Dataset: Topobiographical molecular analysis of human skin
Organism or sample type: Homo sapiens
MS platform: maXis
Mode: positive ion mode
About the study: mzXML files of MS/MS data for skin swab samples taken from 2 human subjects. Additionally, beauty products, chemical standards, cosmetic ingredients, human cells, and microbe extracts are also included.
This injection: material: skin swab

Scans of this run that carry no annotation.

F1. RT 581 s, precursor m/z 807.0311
++++ 70-100%: 727.507	728.009
+++ 30-70%: 725.028	725.532	728.510
++ 10-30%: 726.033	729.008
+ 0-10%: 722.555	723.056	723.554	724.061	726.531	727.029	804.079	804.495	804.582	805.085

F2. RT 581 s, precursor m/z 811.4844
++++ 70-100%: 727.509	728.011
+++ 30-70%: 728.511
++ 10-30%: 729.015
+ 0-10%: 726.035	726.545	733.503	735.498	739.002	809.620

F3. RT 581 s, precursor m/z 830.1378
++++ 70-100%: 727.512
+++ 30-70%: 115.110	117.090	173.154	231.197	493.388	494.393	603.529	728.007
++ 10-30%: 109.101	159.140	174.164	175.138	232.213	233.175	269.721	272.199	289.238	327.751	339.289	356.781	385.804	415.315	417.291	472.860	495.388	589.438	590.432	604.547	729.513	744.470	793.651	811.686	822.976	826.139	828.118

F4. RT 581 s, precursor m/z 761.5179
++++ 70-100%: 727.509	728.009
+++ 30-70%: 728.514
++ 10-30%: 729.015	741.999	759.072
+ 0-10%: 115.112	202.107	264.279	282.271	300.286	318.298	533.420	580.573	581.560	590.370	598.582	698.514	714.047	716.504	720.192	725.521	726.635	727.788	730.004	730.499	735.499	735.992	742.309	743.003	757.984	758.063	758.098	758.576	758.977	759.571

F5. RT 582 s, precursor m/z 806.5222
++++ 70-100%: 727.506	728.010
+++ 30-70%: 725.029	725.532	728.510
++ 10-30%: 722.550	723.049	726.032	726.538	729.015
+ 0-10%: 115.078	173.156	727.044	727.810	728.251	804.071	804.495	804.573

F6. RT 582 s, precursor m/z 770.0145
++++ 70-100%: 727.507
+++ 30-70%: 728.011	728.511
++ 10-30%: 729.012	735.495
+ 0-10%: 116.070	167.010	178.082	215.000	231.123	265.211	271.201	291.222	344.227	356.778	365.152	383.179	416.190	494.988	573.573	698.524	698.984	710.015	714.541	725.911	727.894	734.944	735.992	743.013	744.479	744.982	746.472	752.612	753.633	755.611	767.886

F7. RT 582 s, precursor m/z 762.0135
++++ 70-100%: 727.507	728.009
+++ 30-70%: 728.510
++ 10-30%: 729.009	742.003	742.500	762.008
+ 0-10%: 89.110	115.113	231.129	266.299	299.243	305.240	318.192	378.771	438.297	562.540	580.565	596.554	598.571	599.208	659.670	714.034	714.533	728.823	729.156	729.730	730.015	742.998	743.491	758.040	758.561	759.059	759.572	760.059	760.488

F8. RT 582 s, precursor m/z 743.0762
++++ 70-100%: 739.546	740.045
+++ 30-70%: 739.044	740.550
++ 10-30%: 173.152	714.041	741.061
+ 0-10%: 115.110	117.093	157.123	272.191	299.742	415.339	426.819	445.330	622.444	698.488	714.398	714.467	714.540	715.046	716.514	717.014	717.525	718.028	721.093	735.531	738.972	741.555

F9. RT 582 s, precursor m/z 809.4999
++++ 70-100%: 727.508	728.009
+++ 30-70%: 728.510
++ 10-30%: 725.031	725.530	726.036	729.015
+ 0-10%: 726.538	729.511

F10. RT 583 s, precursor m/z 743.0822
++++ 70-100%: 739.547	740.048
+++ 30-70%: 739.048	740.548
++ 10-30%: 714.038	714.542	741.048
+ 0-10%: 115.114	232.200	233.173	269.717	291.220	322.279	371.244	452.368	504.874	559.377	715.040	715.556	716.051	716.501	717.517	731.342	738.380	738.631	739.690	740.467	740.673

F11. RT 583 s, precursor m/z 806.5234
++++ 70-100%: 727.506	728.009
+++ 30-70%: 725.531
++ 10-30%: 723.559	725.031	726.034	728.511	729.009	804.079
+ 0-10%: 233.176	722.545	723.051	724.057	726.530	804.001	804.495	804.576

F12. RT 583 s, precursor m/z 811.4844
++++ 70-100%: 727.506	728.007
+++ 30-70%: 728.510
++ 10-30%: 729.010
+ 0-10%: 725.534	726.031	726.550	728.311	728.357	729.511

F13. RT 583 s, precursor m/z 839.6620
++++ 70-100%: 173.153
+++ 30-70%: 115.111	117.092	231.194	233.175	727.504	728.000
++ 10-30%: 118.094	174.153	175.134	289.242	291.215	347.273	369.260	371.235	405.321	429.282	445.309	468.309	725.028	726.991	729.005	770.492	774.589	791.501	830.123	830.624

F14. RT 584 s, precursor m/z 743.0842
++++ 70-100%: 739.550	740.045
+++ 30-70%: 739.044
++ 10-30%: 714.038	714.536	715.046	740.552	741.048
+ 0-10%: 115.108	117.089	173.153	185.136	233.177	261.706	330.259	345.253	349.135	356.777	385.805	427.287	429.274	473.356	538.911	715.542	716.516	717.012	717.518	718.010	730.326	737.500	741.537

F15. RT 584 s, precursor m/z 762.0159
++++ 70-100%: 727.506	728.010
+++ 30-70%: 728.505
++ 10-30%: 729.001	742.006	742.496	742.998	744.470	758.524	759.017	759.063
+ 0-10%: 116.081	173.152	231.196	232.116	235.200	249.149	398.404	434.828	540.315	598.575	624.509	712.469	717.529	727.690	728.657	728.805	729.508	743.506	744.027	758.020	759.577

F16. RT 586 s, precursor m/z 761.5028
++++ 70-100%: 727.509
+++ 30-70%: 728.007	728.509
++ 10-30%: 729.016	735.473
+ 0-10%: 97.102	115.074	116.083	159.143	163.006	174.150	189.016	212.031	214.149	234.182	269.723	273.186	350.124	389.235	486.343	521.402	642.422	717.515	726.506	726.720	727.878	729.504	734.458	742.029	742.497	742.989	743.497	757.984	758.490	758.938

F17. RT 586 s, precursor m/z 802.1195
++++ 70-100%: 725.028	725.531	727.510	728.006	728.512
+++ 30-70%: 157.122	722.547	723.048	726.033
++ 10-30%: 115.073	173.153	243.179	714.564	723.558	724.086	729.010	735.490	736.492	737.015	745.008	761.997	769.991	770.495	798.469	798.976	799.080	799.482	799.973	800.072

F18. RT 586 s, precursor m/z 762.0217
++++ 70-100%: 727.506	728.009
+++ 30-70%: 728.510
++ 10-30%: 729.010
+ 0-10%: 175.138	364.142	424.735	487.716	714.045	721.093	727.254	728.137	729.512	741.987	742.497	742.998	750.499	758.581	759.060	759.568

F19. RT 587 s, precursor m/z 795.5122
++++ 70-100%: 727.506
+++ 30-70%: 728.007	728.513
++ 10-30%: 793.073	793.593
+ 0-10%: 157.125	160.102	175.137	181.047	261.706	273.183	322.222	348.765	657.410	722.546	726.487	729.016	729.513	792.599	792.940	792.996

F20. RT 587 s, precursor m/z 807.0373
++++ 70-100%: 727.507	728.007
+++ 30-70%: 725.032	725.532	728.511
++ 10-30%: 723.057	726.027	729.011
+ 0-10%: 173.155	722.551	723.556	726.527	735.996	738.512	803.099	803.976	804.073	804.487	804.583	805.078

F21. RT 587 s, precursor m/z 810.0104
++++ 70-100%: 727.506
+++ 30-70%: 728.011
++ 10-30%: 725.025	725.535	726.034	728.508
+ 0-10%: 726.540	729.009	739.007	807.562

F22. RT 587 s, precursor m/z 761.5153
++++ 70-100%: 727.503	728.006
+++ 30-70%: 728.511
++ 10-30%: 729.004
+ 0-10%: 743.498	758.060

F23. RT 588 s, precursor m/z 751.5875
++++ 70-100%: 714.549	727.506
+++ 30-70%: 115.112	117.090	173.152	231.194	233.176	301.213	714.041	715.038	716.498	720.020	727.996	743.557	745.382	748.546	749.557	749.634
++ 10-30%: 119.096	175.132	217.174	266.283	349.251	395.299	405.323	498.368	575.565	586.578	676.995	744.552	748.958	749.060	750.077

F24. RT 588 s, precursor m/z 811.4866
++++ 70-100%: 727.506	728.009
+++ 30-70%: 728.510
++ 10-30%: 729.016
+ 0-10%: 727.003	808.448

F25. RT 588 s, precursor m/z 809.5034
++++ 70-100%: 727.508
+++ 30-70%: 728.009
++ 10-30%: 725.023	725.530	728.510	729.011
+ 0-10%: 726.031	726.538	729.512	806.554	806.614

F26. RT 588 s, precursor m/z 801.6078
++++ 70-100%: 727.504
+++ 30-70%: 722.553	725.031	728.008	801.597
++ 10-30%: 157.122	173.153	723.053	725.536	728.514	729.021	735.492	735.993	736.472	793.098	798.468	798.974	799.067	799.484	799.565
+ 0-10%: 117.090	158.127	716.508	723.486	723.557	723.732	724.074	726.044	727.706	744.986	745.482	770.003	770.693	797.975	798.586	799.972

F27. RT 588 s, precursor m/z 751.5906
++++ 70-100%: 173.152
+++ 30-70%: 115.111	117.091	231.195	233.176	567.550	714.037	714.532	743.055
++ 10-30%: 185.136	319.757	327.763	328.260	402.418	432.357	585.561	586.571	669.466	715.024	716.044	728.001	743.556	747.526	748.556	749.053	749.567	750.058

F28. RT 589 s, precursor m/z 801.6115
++++ 70-100%: 801.600
+++ 30-70%: 722.552	723.054	727.509	728.012	728.520
++ 10-30%: 115.079	115.116	117.089	157.122	215.160	725.026	725.524	729.005	736.002	797.964	799.065	799.971
+ 0-10%: 173.150	289.244	301.213	313.199	320.868	321.908	371.227	415.339	663.849	723.558	724.054	735.495	744.558	771.024	778.460	798.474	798.976	799.569

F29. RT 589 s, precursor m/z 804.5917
++++ 70-100%: 725.033	727.505	801.596
+++ 30-70%: 157.122	722.550	725.531	728.009	802.102	802.607
++ 10-30%: 99.085	115.113	117.091	173.153	175.128	215.160	723.054	723.563	726.032	726.529	728.509
+ 0-10%: 174.164	193.147	233.175	291.220	319.750	659.467	724.042	725.876	729.005	735.499	737.507	738.499	739.010	765.024	779.459	800.960

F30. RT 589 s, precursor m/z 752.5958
++++ 70-100%: 173.154	231.196
+++ 30-70%: 115.111	117.091	214.157	233.174	243.173	269.721	272.197	298.740	301.220	327.761	743.067
++ 10-30%: 232.199	234.181	241.202	250.202	289.235	290.232	328.264	347.276	368.258	385.799	405.320	407.298	414.825	464.371	538.422	561.401	596.465	714.555	727.507	743.564	744.063	745.524

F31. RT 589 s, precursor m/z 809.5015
++++ 70-100%: 727.506	728.008
+++ 30-70%: 728.513
++ 10-30%: 725.029	725.533	726.035	729.012
+ 0-10%: 173.154	727.594	805.561	806.552	807.055	807.551

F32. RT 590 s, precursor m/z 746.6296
++++ 70-100%: 584.560
+++ 30-70%: 585.563
++ 10-30%: 173.153	231.193	254.284	266.284	284.294	566.549	586.570
+ 0-10%: 115.111	117.088	214.155	241.202	243.173	267.282	269.717	289.237	298.740	548.534	567.552	743.483	743.975

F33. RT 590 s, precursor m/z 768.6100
++++ 70-100%: 727.505	728.006
++ 10-30%: 173.152	262.251	728.513	729.010	735.484	735.994	741.999	742.984	743.029	744.478	752.613	765.519	765.574
+ 0-10%: 97.063	115.078	148.969	231.197	251.058	260.059	269.710	272.700	433.371	479.349	486.337	496.342	549.994	574.926	652.454	674.417	724.369	744.010	753.599	764.524	766.085

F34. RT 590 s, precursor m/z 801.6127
++++ 70-100%: 723.555	727.510	728.010	728.506
+++ 30-70%: 157.122	722.554	723.051	725.031	725.530	798.470	800.064
++ 10-30%: 117.089	145.125	173.151	216.163	233.173	264.185	331.242	415.817	467.823	724.046	724.555	726.022	729.013	735.502	735.992	765.002	770.497	776.518	793.091	798.613	798.967	799.030	799.457	799.568	799.920

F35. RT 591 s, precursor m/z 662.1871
++++ 70-100%: 117.091	173.152	656.158	657.812	658.156	658.484	659.520	660.530
+++ 30-70%: 185.133	214.158	231.191	232.198	233.172	298.743	325.271	389.263	457.053	473.906	598.084	601.432	656.010	656.495	656.835	657.010	657.503
++ 10-30%: 175.137

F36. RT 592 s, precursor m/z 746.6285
++++ 70-100%: 584.561
+++ 30-70%: 173.153	585.564
++ 10-30%: 115.112	117.091	174.157	231.194	233.174	254.284	266.282	269.718	284.295	289.238	327.761	347.278	356.783	566.549	743.059
+ 0-10%: 115.074	159.138	175.133	185.134	214.155	232.196	240.270	241.197	285.295	291.218	298.738	301.218	429.273	463.363	567.555	586.567	743.482	743.987

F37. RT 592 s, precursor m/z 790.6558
++++ 70-100%: 628.586
++ 10-30%: 173.151	282.278	610.576	611.578	629.591
+ 0-10%: 110.106	157.120	252.265	264.268	265.249	270.277	283.282	300.285	301.289	447.303	630.586	727.501	727.995	756.523	788.083	788.580	789.085

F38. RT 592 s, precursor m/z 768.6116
++++ 70-100%: 262.252	752.600	766.098
+++ 30-70%: 280.262	590.549	591.551	727.506	728.006	728.514	742.992	744.488	744.972	745.469	753.600	764.510	764.551	765.025	765.576	766.592
++ 10-30%: 119.088	184.892	231.048	231.199	233.042	247.047	263.261	269.721	299.250	302.208	328.260	572.537	610.573	626.523	735.502	745.978	766.523

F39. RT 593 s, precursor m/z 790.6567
++++ 70-100%: 628.586
+++ 30-70%: 629.590
++ 10-30%: 173.154	254.285	264.267	265.250	282.278	300.291	610.575	630.597	757.027
+ 0-10%: 95.089	171.102	231.196	232.187	234.183	238.245	247.048	252.270	266.270	270.282	273.965	276.710	302.222	308.709	322.309	382.778	505.336	696.575	728.005	756.531	772.205	787.565	787.600	788.087	788.585

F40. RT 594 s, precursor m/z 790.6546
++++ 70-100%: 628.586
+++ 30-70%: 282.278	629.589
++ 10-30%: 173.152	264.267	592.570	610.570	630.592	756.521	771.513
+ 0-10%: 141.107	222.916	252.162	252.267	253.281	265.248	265.275	266.255	270.279	270.701	279.192	283.276	298.741	300.289	305.876	327.767	339.242	345.874	424.317	656.650	714.323	743.538	757.530	787.571	788.592	789.076
